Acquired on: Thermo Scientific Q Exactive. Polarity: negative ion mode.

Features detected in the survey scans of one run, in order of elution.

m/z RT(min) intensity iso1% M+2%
203.092 2.91 1.8e5 - -
157.087 2.91 1.8e5 - -
401.160 2.91 1.7e5 - -
512.648 2.91 1.6e5 - -
271.155 2.91 1.4e5 - -
199.097 2.91 1.3e5 - -
155.027 2.91 1.2e5 - -
491.358 2.92 6.9e5 27 -
446.201 2.92 6.1e5 - -
574.268 2.92 6.1e5 - -
333.207 2.92 5.7e5 25 -
461.750 2.92 4.1e5 35 -
704.295 2.92 3.9e5 40 -
241.039 2.92 3.9e5 - -
515.659 2.92 2.8e5 - -
535.197 2.92 2.7e5 39 -
140.035 2.92 2.1e5 - -
399.144 2.92 1.2e5 - -
125.061 2.92 1.2e5 - -
514.649 2.92 8.4e5 - -
479.373 2.92 3.6e5 31 -
317.175 2.92 3.5e5 23 -
185.118 2.92 2.4e5 - -
347.207 2.92 1.9e5 - -
461.311 2.92 1.2e5 - -
314.242 2.93 2.6e5 - -
151.040 2.93 2.5e5 - -
140.919 2.93 2.4e5 - -
544.257 2.93 1.9e5 - -
183.102 2.93 1.9e5 - -
357.061 2.93 1.3e5 - -
97.066 2.93 1.3e5 - -
213.113 2.93 1.2e5 - -
171.102 2.93 8.6e5 10 -
513.908 2.93 8.0e5 - -
209.045 2.93 4.3e5 - -
147.066 2.93 4.3e5 - -
361.223 2.93 2.8e5 - -
287.150 2.93 1.8e5 - -
225.025 2.93 1.4e5 - -
265.144 2.93 1.4e5 - -
522.183 2.93 1.3e5 - -
260.104 2.94 6.3e5 17 -
464.247 2.94 3.5e5 - -
355.176 2.94 1.9e5 - -
329.233 2.94 1.5e5 - -
96.009 2.94 1.3e5 - -
311.223 2.94 3.3e5 - -
391.197 2.94 3.0e5 - -
521.180 2.94 1.3e5 - -
436.216 2.95 4.0e5 - -
438.231 2.95 3.8e5 21 -
206.082 2.95 3.1e5 - -
434.200 2.95 1.9e5 - -
338.120 2.95 1.8e5 - -
515.651 2.95 1.6e5 - -
414.233 2.95 1.3e5 - -
136.891 2.95 4.8e5 - -
277.015 2.95 2.4e5 - -
513.922 2.95 2.3e5 - -
365.015 2.95 1.9e5 - -
462.195 2.95 1.6e5 - -
411.204 2.96 6.7e5 - -
146.024 2.96 3.2e5 - -
135.894 2.96 2.1e5 - -
339.145 2.96 2.0e5 - -
467.314 2.96 1.3e5 - -
353.013 2.96 3.4e5 - -
549.212 2.96 1.3e5 - -
267.114 2.96 1.2e5 - -
101.061 2.97 5.1e5 - -
299.026 2.97 3.9e5 - -
194.057 2.97 2.1e5 - -
166.062 2.97 2.0e5 - -
355.010 2.97 1.7e5 - -
449.174 2.97 1.7e5 - -
345.165 2.97 1.6e5 - -
450.176 2.97 1.5e5 - -
403.234 2.97 1.4e5 - -
160.043 2.97 1.3e5 - -
439.283 2.98 6.7e5 25 34
511.703 2.98 2.5e5 - -
305.175 2.98 2.1e5 - -
333.192 2.98 1.9e5 - -
309.207 2.98 1.7e5 - -
303.137 2.98 1.6e5 - -
299.186 2.98 2.6e5 - -
286.210 2.98 2.0e5 - -
343.176 2.98 1.8e5 - -
332.150 2.98 1.6e5 - -
200.050 2.98 1.5e5 - -
291.124 2.98 1.4e5 - -
327.218 2.98 1.4e5 - -
299.150 2.98 1.2e5 - -
451.214 2.99 4.7e5 25 -
353.233 2.99 2.5e5 - -
342.134 2.99 2.2e5 - -
412.217 2.99 7.9e5 27 -
408.185 2.99 7.9e5 - -
331.142 2.99 7.4e5 38 -
257.176 2.99 5.4e5 - -
620.334 2.99 5.1e5 40 -
319.176 2.99 4.7e5 - -
544.268 2.99 4.5e5 - -
367.212 2.99 3.6e5 - -
501.665 2.99 3.4e5 - -
158.082 2.99 2.8e5 - -
354.134 2.99 2.6e5 - -
504.242 2.99 2.5e5 - -
283.191 2.99 2.4e5 - -
697.356 2.99 2.2e5 - -
318.164 2.99 1.9e5 - -
482.258 2.99 1.8e5 - -
709.276 2.99 1.7e5 - -
278.153 2.99 1.5e5 - -
454.227 2.99 1.5e5 - -
228.044 2.99 1.5e5 - -
406.169 2.99 1.5e5 - -
341.197 2.99 1.5e5 - -
361.181 2.99 1.4e5 - -
271.191 2.99 1.4e5 - -
652.383 2.99 1.4e5 - -
708.443 2.99 1.3e5 - -
344.149 2.99 1.2e5 - -
478.294 3.00 6.9e5 - -
628.362 3.00 6.0e5 31 -
384.185 3.00 5.6e5 18 -
663.291 3.00 5.2e5 37 22
114.038 3.00 4.6e5 - -
426.196 3.00 4.4e5 - -
645.304 3.00 4.4e5 35 -
158.028 3.00 4.3e5 - -
568.362 3.00 4.2e5 29 -
345.087 3.00 3.0e5 - -
400.180 3.00 2.8e5 - -
496.268 3.00 2.8e5 - -
428.211 3.00 2.7e5 - -
369.228 3.00 2.7e5 - -
174.056 3.00 2.6e5 - -
181.077 3.00 2.6e5 - -
540.330 3.00 2.3e5 36 -
391.212 3.00 2.2e5 - -
474.147 3.00 2.1e5 - -
584.355 3.00 1.9e5 - -
277.144 3.00 1.8e5 - -
343.142 3.00 1.8e5 - -
134.865 3.00 1.8e5 - -
315.181 3.00 1.7e5 - -
515.175 3.00 1.7e5 - -
403.189 3.00 1.7e5 - -
365.197 3.00 1.7e5 - -
377.218 3.00 1.7e5 - -
468.218 3.00 1.6e5 - -
546.314 3.00 1.6e5 - -
485.092 3.00 1.6e5 - -
162.023 3.00 1.5e5 - -
503.132 3.00 1.4e5 - -
444.206 3.00 1.4e5 - -
171.056 3.00 1.4e5 - -
309.101 3.00 1.4e5 - -
367.152 3.00 1.3e5 - -
159.056 3.00 8.5e5 - -
568.267 3.00 8.3e5 36 -
525.664 3.00 7.0e5 47 -
173.004 3.00 6.2e5 - -
172.098 3.00 6.2e5 - -
528.309 3.00 5.9e5 33 -
571.288 3.00 5.0e5 30 -
204.066 3.00 4.6e5 - -
537.664 3.00 4.0e5 57 -
167.061 3.00 2.8e5 - -
522.252 3.00 2.4e5 - -
528.285 3.00 2.2e5 - -
581.320 3.00 2.1e5 - -
656.370 3.00 2.1e5 - -
383.207 3.00 1.9e5 - -
466.293 3.00 1.7e5 - -
385.223 3.00 1.6e5 - -
610.316 3.00 1.6e5 - -
190.051 3.00 1.5e5 - -
469.172 3.00 1.3e5 - -
333.147 3.00 1.3e5 - -
251.129 3.00 1.3e5 - -
680.414 3.00 1.2e5 - -
399.202 3.00 1.2e5 - -
604.318 3.01 6.3e5 36 36
508.340 3.01 5.4e5 29 -
333.091 3.01 4.5e5 - -
576.286 3.01 4.2e5 25 -
504.310 3.01 3.8e5 - -
597.305 3.01 3.5e5 - -
98.025 3.01 2.8e5 - -
608.300 3.01 2.8e5 - -
454.111 3.01 2.7e5 - -
606.285 3.01 2.3e5 55 -
440.162 3.01 2.2e5 - -
409.236 3.01 2.2e5 - -
502.166 3.01 2.1e5 - -
260.044 3.01 2.0e5 - -
277.129 3.01 2.0e5 - -
273.171 3.01 1.9e5 - -
295.155 3.01 1.9e5 - -
409.188 3.01 1.9e5 - -
515.680 3.01 1.8e5 - -
351.102 3.01 1.8e5 - -
131.035 3.01 1.8e5 - -
636.331 3.01 1.8e5 - -
496.247 3.01 1.7e5 - -
552.329 3.01 1.7e5 - -
545.272 3.01 1.7e5 - -
460.269 3.01 1.5e5 - -
405.204 3.01 1.5e5 - -
309.043 3.01 1.4e5 - -
685.274 3.01 1.4e5 - -
245.139 3.01 1.4e5 - -
506.324 3.01 1.3e5 - -
341.137 3.01 1.3e5 - -
488.091 3.01 1.3e5 - -
335.171 3.01 1.2e5 - -
305.160 3.01 8.3e5 20 -
331.176 3.01 6.4e5 18 -
524.657 3.01 5.6e5 52 -
178.051 3.01 4.6e5 - -
634.317 3.01 3.8e5 40 -
433.235 3.01 3.5e5 - -
132.868 3.01 3.5e5 - -
99.009 3.01 3.3e5 - -
513.664 3.01 2.9e5 52 -
273.066 3.01 2.3e5 - -
175.001 3.01 2.2e5 - -
338.012 3.01 2.0e5 - -
479.298 3.01 2.0e5 - -
291.145 3.01 1.9e5 - -
588.330 3.01 1.8e5 - -
285.126 3.01 1.7e5 - -
481.235 3.01 1.7e5 - -
329.161 3.01 1.7e5 - -
508.249 3.01 1.6e5 - -
581.240 3.01 1.5e5 - -
933.532 3.01 1.3e5 - -
229.134 3.01 1.2e5 - -
951.543 3.01 1.2e5 - -
313.166 3.01 1.2e5 - -
315.145 3.02 5.3e5 - -
303.146 3.02 4.5e5 - -
294.032 3.02 3.0e5 - -
398.104 3.02 2.0e5 - -
353.137 3.02 1.5e5 - -
684.402 3.02 1.4e5 - -
286.050 3.02 1.3e5 - -
413.058 3.02 1.2e5 - -
73.029 3.02 8.7e5 - -
544.317 3.02 5.2e5 36 -
502.273 3.02 2.8e5 46 -
123.902 3.02 1.6e5 - -
435.251 3.02 1.6e5 - -
258.055 3.03 8.1e5 - -
515.102 3.03 4.6e5 24 -
499.267 3.03 3.4e5 - -
231.077 3.03 3.2e5 - -
457.236 3.03 2.5e5 - -
482.315 3.03 1.9e5 - -
242.103 3.03 1.3e5 - -
106.923 3.03 1.3e5 - -
180.078 3.03 2.3e5 - -
103.040 3.03 2.3e5 - -
300.067 3.03 1.4e5 - -
261.055 3.04 4.1e5 - -
354.985 3.04 1.6e5 - -
225.071 3.04 1.3e5 - -
166.018 3.04 2.9e5 - -
272.035 3.04 1.4e5 - -
409.986 3.04 1.2e5 - -
87.972 3.05 6.5e5 - -
356.983 3.05 2.2e5 - -
462.989 3.05 1.4e5 - -
259.039 3.05 1.3e5 - -
225.051 3.05 1.2e5 - -
125.946 3.05 2.3e5 - -
123.949 3.05 2.1e5 - -
160.842 3.06 4.9e5 - -
89.969 3.06 4.1e5 - -
164.836 3.06 1.5e5 - -
355.984 3.06 1.3e5 - -
248.979 3.07 3.3e5 - -
518.101 3.07 2.9e5 - -
256.040 3.07 2.4e5 - -
305.056 3.07 2.2e5 - -
98.967 3.07 1.9e5 - -
124.991 3.07 1.7e5 - -
305.977 3.07 1.3e5 - -
250.976 3.08 1.9e5 - -
177.040 3.08 1.2e5 - -
218.103 3.08 4.7e5 12 -
329.483 3.08 1.9e5 - -
299.985 3.08 1.8e5 - -
301.982 3.09 3.7e5 - -
303.980 3.09 2.8e5 - -
246.982 3.09 2.1e5 - -
330.481 3.09 1.4e5 - -
371.104 3.09 1.3e5 - -
328.484 3.09 1.3e5 - -
193.979 3.10 1.0e6 - -
134.047 3.10 6.3e5 8 -
130.087 3.10 4.3e5 - -
144.970 3.10 3.6e5 - -
199.970 3.10 1.5e5 - -
197.973 3.11 6.0e5 - -
115.040 3.11 3.6e5 - -
209.934 3.11 1.6e5 - -
116.972 3.11 1.5e5 - -
208.061 3.11 1.4e5 - -
128.035 3.11 1.3e5 - -
162.842 3.11 1.2e5 - -
96.970 3.11 4.7e5 - -
172.958 3.11 1.6e5 - -
220.971 3.11 1.6e5 - -
232.924 3.11 1.3e5 - -
75.008 3.12 7.0e5 - -
210.931 3.12 6.8e5 - -
286.912 3.13 1.9e5 - -
162.839 3.14 4.2e5 - -
197.808 3.14 3.3e5 - -
195.811 3.14 2.8e5 - -
116.071 3.14 2.1e5 - -
199.805 3.14 1.8e5 - -
276.978 3.15 2.8e5 - -
96.922 3.15 1.8e5 - -
198.954 3.15 1.3e5 - -
250.981 3.18 4.7e5 - -
252.979 3.18 1.9e5 - -
179.038 3.29 7.2e5 - -
816.530 3.41 1.4e5 - -
241.073 3.47 4.6e5 17 -
95.025 3.49 5.1e5 6 -
330.919 3.52 2.1e5 26 42
86.025 3.52 1.7e5 - -
204.043 3.59 1.3e5 - -
76.970 3.60 1.4e5 - -
292.622 3.63 1.6e5 - -
96.009 3.67 1.3e5 - -
286.622 3.70 1.6e5 - -
279.614 3.77 6.2e5 - -
280.116 3.80 2.0e5 - -
280.622 3.85 2.3e5 - -
186.103 3.94 5.1e5 - -
130.066 3.95 1.5e5 - -
83.025 3.99 2.9e5 - -
135.971 4.00 2.0e5 - -
126.905 4.02 7.2e5 - -
331.149 4.02 1.2e5 22 -
329.152 4.03 4.2e5 - -
236.105 4.03 1.4e5 14 -
144.035 4.04 1.6e5 - -
242.122 4.05 1.4e5 20 -
189.004 4.06 8.1e5 - -
531.299 4.07 1.2e5 - -
295.609 4.10 2.3e5 - -
159.030 4.10 1.4e5 - -
158.126 4.11 1.5e5 - -
117.019 4.12 6.1e5 - -
223.997 4.12 3.3e5 8 32
287.612 4.12 1.3e5 30 -
155.108 4.14 4.1e5 11 -
161.009 4.17 3.5e5 - -
172.040 4.17 2.5e5 - -
417.231 4.17 1.3e5 - -
179.035 4.18 2.8e5 - -
153.092 4.18 1.6e5 11 -
190.014 4.18 1.6e5 - -
101.024 4.19 8.3e5 4 -
192.049 4.22 1.6e5 - -
183.066 4.22 1.8e5 - -
177.040 4.23 2.2e5 - -
135.045 4.23 3.0e5 - -
333.091 4.23 2.7e5 19 -
202.090 4.23 2.5e5 - -
555.272 4.24 8.2e5 31 -
246.992 4.25 1.6e5 - -
507.272 4.25 2.6e5 31 -
129.092 4.27 4.5e5 8 -
265.075 4.28 5.7e5 8 4
267.090 4.28 3.7e5 9 -
255.052 4.28 2.0e5 15 -
512.268 4.29 9.3e5 29 -
215.015 4.29 1.7e5 - -
334.252 4.29 1.3e5 20 32
95.025 4.31 1.0e6 4 -
426.185 4.31 1.8e5 23 33
192.066 4.32 1.5e5 - -
840.531 4.34 1.9e5 49 38
816.531 4.34 3.4e5 45 36
224.007 4.37 3.0e5 - -
171.004 4.39 2.0e5 - -
313.099 4.40 1.3e5 - -
169.007 4.40 2.1e5 - -
116.004 4.43 3.6e5 - -
118.001 4.43 2.5e5 - -
208.934 4.46 2.2e5 - -
121.040 4.47 2.6e5 - -
